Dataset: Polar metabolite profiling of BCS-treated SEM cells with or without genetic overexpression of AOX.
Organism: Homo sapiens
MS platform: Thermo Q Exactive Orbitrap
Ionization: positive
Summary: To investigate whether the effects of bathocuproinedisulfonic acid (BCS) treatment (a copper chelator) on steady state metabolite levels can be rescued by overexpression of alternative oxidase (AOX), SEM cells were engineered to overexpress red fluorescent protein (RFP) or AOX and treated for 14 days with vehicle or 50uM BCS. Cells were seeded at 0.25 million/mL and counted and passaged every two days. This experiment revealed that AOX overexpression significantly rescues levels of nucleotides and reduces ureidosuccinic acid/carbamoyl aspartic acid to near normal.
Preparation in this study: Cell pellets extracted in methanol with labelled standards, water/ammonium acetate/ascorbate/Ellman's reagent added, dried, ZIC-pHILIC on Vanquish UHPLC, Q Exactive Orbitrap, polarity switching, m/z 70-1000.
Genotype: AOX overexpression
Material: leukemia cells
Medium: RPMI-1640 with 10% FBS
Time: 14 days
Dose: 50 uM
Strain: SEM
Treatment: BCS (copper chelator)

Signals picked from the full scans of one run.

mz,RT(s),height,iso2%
90.055,523,4.6e5,-
132.024,523,9.5e4,-
328.112,523,8.0e4,-
97.991,523,7.7e4,-
293.010,523,7.7e4,-
178.058,523,5.5e4,-
162.112,523,4.9e4,-
294.226,523,4.9e4,-
384.293,523,4.8e4,-
152.070,523,4.6e4,-
230.138,523,4.5e4,-
455.140,523,4.2e4,-
100.055,523,4.0e4,-
193.154,523,4.0e4,-
227.164,523,3.9e4,-
261.241,523,3.6e4,-
202.107,523,3.2e4,-
164.091,525,4.1e5,-
176.091,525,2.6e5,-
88.112,525,2.5e5,-
371.040,525,2.2e5,-
343.151,525,1.1e5,-
167.092,525,9.0e4,-
117.076,525,8.4e4,-
210.042,525,7.3e4,-
317.180,525,5.4e4,-
376.075,525,5.2e4,-
146.117,525,4.8e4,-
462.145,525,4.7e4,-
129.146,525,3.6e4,-
202.143,525,3.3e4,-
248.169,525,3.2e4,-
114.055,526,4.7e5,-
218.110,526,9.8e4,-
314.145,526,6.0e4,-
212.212,526,5.5e4,-
366.130,526,5.0e4,-
159.157,526,4.6e4,-
82.052,526,4.4e4,-
115.050,526,4.4e4,-
368.262,526,3.9e4,-
445.381,526,3.9e4,-
144.102,526,3.6e4,-
185.153,526,3.4e4,-
133.073,528,2.1e5,-
123.040,528,1.8e5,-
358.070,528,1.6e5,-
375.196,528,1.2e5,-
377.048,528,1.1e5,-
114.066,528,7.8e4,-
187.070,528,7.2e4,-
293.195,528,6.9e4,-
272.137,528,6.7e4,-
684.194,528,6.4e4,-
86.095,528,5.6e4,-
315.122,528,5.4e4,-
687.138,528,5.4e4,-
665.161,528,5.4e4,-
356.278,528,5.0e4,-
185.164,528,4.9e4,-
174.112,528,4.7e4,-
178.107,528,4.6e4,-
147.091,528,4.2e4,-
358.366,528,4.2e4,-
151.075,528,3.6e4,-
310.221,528,3.5e4,-
135.095,529,1.5e5,-
229.118,529,9.6e4,-
115.123,529,8.5e4,-
421.319,529,6.1e4,-
235.153,529,5.6e4,-
566.152,529,5.5e4,-
326.252,529,5.1e4,-
308.278,529,5.0e4,-
685.195,529,4.8e4,-
82.013,529,4.2e4,-
223.063,529,4.1e4,-
270.102,529,3.5e4,-
127.111,529,3.2e4,-
794.504,529,3.1e4,-
251.123,531,4.5e5,-
175.072,531,2.9e5,-
362.082,531,2.1e5,-
284.105,531,1.8e5,-
120.044,531,1.2e5,-
95.101,531,1.1e5,-
363.170,531,9.6e4,-
296.064,531,8.6e4,-
332.146,531,8.0e4,-
176.080,531,7.4e4,-
118.122,531,7.4e4,-
197.117,531,5.5e4,-
370.195,531,5.3e4,-
207.159,531,5.0e4,-
213.148,531,4.3e4,-
128.143,532,3.6e5,-
294.108,532,2.8e5,-
132.082,532,1.3e5,-
258.221,532,1.1e5,-
195.138,532,9.0e4,-
228.231,532,7.7e4,-
184.180,532,7.6e4,-
233.174,532,7.3e4,-
344.226,532,6.7e4,-
123.117,532,4.1e4,-
172.169,532,3.6e4,-
86.096,534,1.7e5,-
297.091,534,1.4e5,-
309.128,534,1.1e5,-
290.134,534,8.0e4,-
184.073,535,4.4e5,-
259.107,535,3.7e5,-
233.026,535,2.0e5,-
71.073,535,1.4e5,-
415.061,535,1.4e5,-
101.016,535,1.2e5,-
410.071,535,1.2e5,-
159.051,535,8.7e4,-
304.247,535,8.3e4,-
116.107,535,6.9e4,-
300.200,535,6.5e4,-
328.010,535,6.4e4,-
214.032,537,4.5e5,-
398.014,537,3.8e5,-
461.015,537,3.4e5,-
191.066,537,3.3e5,-
231.097,537,3.3e5,-
233.076,537,3.3e5,-
297.056,537,3.2e5,-
173.055,537,2.1e5,-
389.010,537,2.0e5,-
417.042,537,1.9e5,-
98.984,537,1.8e5,-
633.063,537,1.8e5,-
230.078,537,1.7e5,-
84.043,537,1.7e5,-
248.016,537,1.4e5,-
270.053,537,1.3e5,-
345.054,537,1.1e5,-
182.027,537,9.8e4,-
449.049,537,8.9e4,-
83.270,537,8.8e4,-
377.986,537,7.7e4,-
155.045,537,5.4e4,-
398.031,538,4.9e5,-
131.053,538,3.8e5,-
273.018,538,2.8e5,-
208.045,538,2.8e5,-
736.095,538,2.4e5,-
214.995,538,2.2e5,-
449.035,538,1.9e5,-
758.072,538,1.7e5,-
861.106,538,1.5e5,-
567.558,538,1.5e5,-
101.016,538,1.3e5,-
883.087,538,1.1e5,-
388.031,538,1.1e5,-
434.332,538,9.8e4,-
91.054,538,4.6e4,-
144.982,540,4.7e5,-
523.047,540,4.6e5,-
333.568,540,4.1e5,-
156.029,540,3.9e5,-
611.080,540,3.5e5,-
387.034,540,3.4e5,-
376.049,540,3.2e5,-
167.048,540,3.0e5,-
146.044,540,3.0e5,-
414.058,540,3.0e5,-
626.075,540,2.7e5,-
108.011,540,2.2e5,-
362.019,540,2.2e5,-
127.021,540,1.9e5,-
405.207,540,1.8e5,-
253.032,540,1.8e5,-
195.052,540,1.6e5,-
305.058,540,1.4e5,-
168.011,540,8.2e4,-
178.071,540,7.9e4,-
512.540,540,7.6e4,-
155.014,540,7.2e4,-
309.042,540,6.0e4,-
218.065,541,2.0e5,-
175.005,541,9.8e4,-
222.097,541,8.1e4,-
201.025,541,7.7e4,-
330.007,541,6.4e4,-
164.055,541,5.9e4,-
193.053,543,3.6e5,-
206.065,543,3.5e5,-
351.054,543,2.5e5,-
485.073,543,2.5e5,-
272.042,543,2.4e5,-
146.980,543,2.0e5,-
380.086,543,1.7e5,-
128.034,543,1.4e5,-
143.048,543,1.4e5,-
127.019,543,9.7e4,-
237.107,543,7.4e4,-
287.047,543,7.4e4,-
